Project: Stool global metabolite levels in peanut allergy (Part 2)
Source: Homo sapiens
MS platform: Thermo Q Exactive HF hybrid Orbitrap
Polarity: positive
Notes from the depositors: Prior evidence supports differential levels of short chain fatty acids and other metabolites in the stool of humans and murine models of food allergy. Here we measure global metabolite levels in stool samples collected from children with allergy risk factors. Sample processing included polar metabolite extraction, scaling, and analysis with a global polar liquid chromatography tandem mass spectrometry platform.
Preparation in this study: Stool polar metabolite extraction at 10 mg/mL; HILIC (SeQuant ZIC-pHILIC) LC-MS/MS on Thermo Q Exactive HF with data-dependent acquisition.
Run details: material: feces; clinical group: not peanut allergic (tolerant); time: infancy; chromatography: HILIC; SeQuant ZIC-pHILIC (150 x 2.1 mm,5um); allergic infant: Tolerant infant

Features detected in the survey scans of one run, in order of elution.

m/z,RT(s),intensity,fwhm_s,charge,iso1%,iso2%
160.6154,597,1.5e5,14,-,-,-
159.0737,597,1.5e5,11,-,-,-
291.1194,597,1.5e5,11,-,-,-
138.5705,597,1.3e5,11,-,-,-
77.9468,597,1.3e5,18,-,-,-
77.8346,597,1.3e5,17,-,-,-
229.1556,599,8.5e5,10,-,-,-
406.1337,599,4.9e5,20,-,-,-
176.1282,599,4.9e5,18,-,-,-
86.3647,599,2.7e5,8,-,-,-
121.7875,599,1.6e5,9,-,-,-
77.9451,599,1.5e5,15,-,-,-
406.1298,601,6.2e5,17,-,-,-
161.1304,601,5.6e5,18,-,-,-
176.0919,601,5.5e5,12,-,-,-
259.0931,601,4.9e5,15,-,-,-
132.1024,601,4.9e5,11,-,-,-
145.8269,601,2.9e5,12,-,-,-
107.8856,601,1.4e5,17,-,-,-
205.1184,601,1.3e5,21,-,-,-
384.1479,602,4.9e5,9,-,-,-
176.1113,602,4.5e5,13,-,-,-
77.7776,602,2.3e5,12,-,-,-
146.1571,603,2.6e5,16,-,-,-
107.8803,603,2.5e5,12,-,-,-
96.2299,603,2.2e5,15,-,-,-
159.6530,603,1.9e5,15,-,-,-
384.1509,605,4.0e5,21,-,-,-
128.0709,605,3.2e5,13,-,-,-
123.0407,605,3.0e5,21,-,-,-
347.2280,605,1.9e5,15,-,-,-
203.1030,605,1.9e5,10,-,-,-
252.1065,606,6.8e5,14,-,-,-
252.1088,606,6.0e5,14,-,-,-
172.0670,606,3.5e5,12,-,-,-
219.0968,606,2.8e5,12,-,-,-
259.0937,606,2.7e5,7,-,-,-
197.0896,606,2.7e5,9,-,-,-
274.1870,606,2.5e5,12,-,-,-
200.1026,606,2.4e5,9,-,-,-
